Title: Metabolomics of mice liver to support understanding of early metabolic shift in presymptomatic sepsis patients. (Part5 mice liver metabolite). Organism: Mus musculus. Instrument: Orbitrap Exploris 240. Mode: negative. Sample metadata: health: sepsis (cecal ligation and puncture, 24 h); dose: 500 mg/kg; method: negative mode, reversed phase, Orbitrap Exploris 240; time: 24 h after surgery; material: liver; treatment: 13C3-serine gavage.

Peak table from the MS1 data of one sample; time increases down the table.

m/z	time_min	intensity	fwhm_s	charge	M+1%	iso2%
99.926	11.86	2.2e5	3	-	-	-
306.925	11.86	4.6e4	6	-	-	-
248.922	11.86	4.3e4	12	-	-	-
89.941	11.87	4.2e4	68	-	-	-
297.925	11.87	4.2e4	130	-	-	-
102.934	11.88	7.9e4	5	-	-	-
176.949	11.88	4.5e4	71	-	-	-
184.890	11.88	4.3e4	27	-	-	-
223.901	11.91	1.2e5	10	-	-	-
481.793	11.91	3.9e4	11	-	-	-
468.816	11.91	3.9e4	19	-	-	-
146.884	11.93	3.9e4	17	-	-	-
102.933	11.95	8.1e4	3	-	-	-
544.819	12.01	4.7e4	33	-	-	-
174.926	12.02	6.1e4	50	-	-	-
171.947	12.02	5.0e4	60	-	-	-
356.129	12.02	5.0e4	6	-	-	-
260.917	12.02	4.8e4	142	-	-	-
285.853	12.04	4.1e4	34	-	-	-
175.942	12.05	5.0e4	79	-	-	-
147.939	12.06	4.5e4	44	-	-	-
622.761	12.07	6.2e4	21	-	-	-
455.786	12.07	4.1e4	12	-	-	-
223.901	12.08	1.4e5	9	-	-	-
384.874	12.08	5.4e4	20	-	-	-
162.934	12.08	4.9e4	49	-	-	-
278.890	12.08	4.3e4	68	-	-	-
304.915	12.08	4.3e4	3	-	-	-
390.873	12.09	4.8e4	51	-	-	-
518.831	12.09	4.0e4	10	-	-	-
231.871	12.09	4.0e4	40	-	-	-
228.897	12.10	4.2e4	4	-	-	-
318.798	12.12	4.1e4	43	-	-	-
489.826	12.13	4.7e4	226	-	-	-
340.203	12.13	4.1e4	5	-	-	-
257.919	12.13	4.0e4	23	-	-	-
579.813	12.13	3.9e4	15	-	-	-
223.901	12.14	1.4e5	3	-	-	-
102.934	12.14	7.4e4	4	-	-	-
184.890	12.19	4.6e4	51	-	-	-
611.717	12.20	4.3e4	56	-	-	-
157.863	12.20	4.0e4	7	-	-	-
200.859	12.21	2.5e5	3	-	-	-
98.939	12.21	1.9e5	3	-	-	-
212.911	12.21	1.3e5	3	-	-	-
145.923	12.21	1.3e5	3	-	-	-
165.894	12.21	5.4e4	10	-	-	-
223.901	12.22	1.2e5	25	-	-	-
175.962	12.22	7.5e4	33	-	-	-
171.879	12.23	4.9e4	95	-	-	-
102.933	12.24	7.0e4	3	-	-	-
349.867	12.24	5.4e4	35	-	-	-
793.691	12.24	4.2e4	29	-	-	-
251.915	12.27	4.6e4	51	-	-	-
385.163	12.27	4.2e4	10	-	-	-
102.934	12.28	8.1e4	5	-	-	-
288.936	12.29	4.0e4	4	-	-	-
372.901	12.30	4.0e4	48	-	-	-
304.915	12.31	5.0e4	5	-	-	-
173.876	12.32	4.5e4	49	-	-	-
617.768	12.36	5.4e4	15	-	-	-
198.932	12.36	5.1e4	120	-	-	-
451.808	12.36	4.5e4	11	-	-	-
305.870	12.36	4.3e4	164	-	-	-
102.934	12.38	7.8e4	5	-	-	-
191.932	12.38	5.5e4	116	-	-	-
274.960	12.39	4.1e4	41	-	-	-
456.132	12.40	7.6e4	8	-	-	-
178.961	12.40	4.2e4	10	-	-	-
464.164	12.41	2.1e5	5	1	27	25
474.193	12.41	1.3e5	7	-	-	-
454.135	12.41	9.8e4	6	-	-	-
487.170	12.41	5.4e4	7	-	-	-
130.984	12.41	4.0e4	4	-	-	-
477.141	12.42	5.5e4	4	-	-	-
673.742	12.43	4.6e4	49	-	-	-
462.878	12.45	7.1e4	30	-	-	-
166.994	12.45	3.9e4	55	-	-	-
285.853	12.46	4.9e4	34	-	-	-
250.884	12.46	4.0e4	15	-	-	-
556.720	12.46	3.9e4	3	-	-	-
102.934	12.47	8.0e4	5	-	-	-
149.004	12.49	3.9e4	38	-	-	-
224.909	12.50	4.3e4	29	-	-	-
519.778	12.51	4.0e4	36	-	-	-
222.950	12.52	1.0e5	44	-	-	-
200.859	12.52	1.0e5	3	-	-	-
312.837	12.52	4.8e4	7	-	-	-
259.872	12.52	4.4e4	5	-	-	-
357.922	12.52	4.4e4	182	-	-	-
219.951	12.53	1.3e5	55	-	-	-
624.707	12.53	4.8e4	26	-	-	-
308.863	12.53	4.8e4	22	-	-	-
667.704	12.54	4.2e4	14	-	-	-
611.718	12.54	4.0e4	12	-	-	-
160.893	12.56	4.6e4	113	-	-	-
271.874	12.60	4.7e4	191	-	-	-
102.934	12.61	8.4e4	4	-	-	-
256.921	12.62	4.0e4	15	-	-	-
104.929	12.63	5.0e4	104	-	-	-
186.934	12.64	4.1e4	26	-	-	-
515.823	12.66	1.0e5	3	-	-	-
527.807	12.66	8.8e4	2	-	-	-
241.914	12.66	5.3e4	10	-	-	-
350.858	12.66	4.8e4	21	-	-	-
182.902	12.66	4.0e4	119	-	-	-
611.718	12.66	3.9e4	19	-	-	-
482.811	12.66	3.8e4	43	-	-	-
288.936	12.68	4.2e4	21	-	-	-
251.938	12.70	4.6e4	46	-	-	-
219.951	12.73	1.3e5	5	-	-	-
102.934	12.74	6.0e4	5	-	-	-
384.874	12.74	3.8e4	47	-	-	-
517.779	12.75	4.5e4	68	-	-	-
223.901	12.76	1.2e5	15	-	-	-
318.798	12.76	4.2e4	49	-	-	-
216.870	12.77	3.8e4	16	-	-	-
102.934	12.79	6.8e4	3	-	-	-
496.790	12.81	4.2e4	25	-	-	-
463.890	12.82	4.9e4	34	-	-	-
372.901	12.82	4.3e4	9	-	-	-
223.901	12.84	1.3e5	5	-	-	-
219.951	12.85	1.3e5	10	-	-	-
102.934	12.85	9.0e4	9	-	-	-
244.884	12.85	4.2e4	8	-	-	-
251.938	12.85	4.1e4	12	-	-	-
294.869	12.87	4.7e4	66	-	-	-
793.690	12.89	4.2e4	33	-	-	-
598.854	12.90	4.4e4	12	-	-	-
176.949	12.90	4.2e4	20	-	-	-
223.901	12.91	1.2e5	4	-	-	-
576.863	12.95	4.5e4	72	-	-	-
256.868	12.95	4.4e4	26	-	-	-
288.936	12.95	4.1e4	19	-	-	-
372.901	12.95	4.0e4	56	-	-	-
257.920	12.95	3.9e4	30	-	-	-
159.887	12.95	3.9e4	48	-	-	-
582.881	12.96	3.9e4	44	-	-	-
690.750	12.98	4.0e4	7	-	-	-
766.053	13.00	2.1e5	6	1	34	25
756.025	13.00	9.4e4	7	1	34	-
458.128	13.00	7.9e4	6	-	-	-
445.239	13.00	6.9e4	6	-	-	-
617.767	13.00	4.0e4	13	-	-	-
489.826	13.00	3.9e4	5	-	-	-
535.168	13.00	3.9e4	5	-	-	-
429.267	13.01	1.5e5	5	-	-	-
102.933	13.01	6.9e4	3	-	-	-
546.195	13.01	6.1e4	7	-	-	-
559.172	13.01	3.9e4	3	-	-	-
477.141	13.02	2.6e5	7	1	36	46
487.170	13.02	1.7e5	6	1	25	-
492.109	13.02	1.1e5	5	-	-	-
542.180	13.02	9.7e4	5	-	-	-
490.112	13.02	9.6e4	5	-	-	-
526.137	13.02	8.9e4	7	-	-	-
620.123	13.02	8.0e4	6	1	47	-
241.914	13.02	7.9e4	7	-	-	-
532.151	13.02	7.3e4	5	-	-	-
528.134	13.02	7.1e4	7	-	-	-
513.118	13.02	4.8e4	4	-	-	-
462.168	13.02	4.4e4	6	-	-	-
171.947	13.02	4.3e4	14	-	-	-
428.270	13.02	4.0e4	5	-	-	-
508.171	13.02	4.0e4	6	-	-	-
536.166	13.03	1.4e5	7	-	-	-
517.241	13.03	6.4e4	7	-	-	-
503.155	13.03	5.8e4	7	-	-	-
758.023	13.03	5.2e4	6	-	-	-
491.182	13.03	4.8e4	6	-	-	-
265.148	13.03	4.8e4	22	-	-	-
452.140	13.03	4.5e4	5	-	-	-
764.059	13.03	3.8e4	6	-	-	-
501.155	13.04	4.7e4	7	-	-	-
342.854	13.04	4.6e4	53	-	-	-
538.163	13.04	4.2e4	6	-	-	-
474.781	13.06	4.1e4	28	-	-	-
308.864	13.06	3.9e4	24	-	-	-
304.914	13.09	5.4e4	5	-	-	-
223.902	13.10	1.3e5	10	-	-	-
462.878	13.11	6.7e4	5	-	-	-
274.960	13.11	4.1e4	5	-	-	-
257.920	13.12	4.0e4	5	-	-	-
172.894	13.12	3.9e4	37	-	-	-
218.952	13.13	3.9e4	45	-	-	-
610.810	13.14	5.5e4	37	-	-	-
251.938	13.14	4.0e4	22	-	-	-
384.874	13.18	4.4e4	15	-	-	-
165.894	13.19	4.6e4	9	-	-	-
142.929	13.19	4.2e4	8	-	-	-
223.901	13.20	1.3e5	18	-	-	-
325.907	13.20	4.1e4	3	-	-	-
175.962	13.23	6.4e4	60	-	-	-
302.874	13.23	4.2e4	53	-	-	-
209.923	13.24	9.4e4	34	-	-	-
624.755	13.24	4.6e4	80	-	-	-
224.909	13.24	4.5e4	10	-	-	-
102.934	13.25	7.3e4	3	-	-	-
155.897	13.26	4.0e4	42	-	-	-
657.749	13.27	5.5e4	172	-	-	-
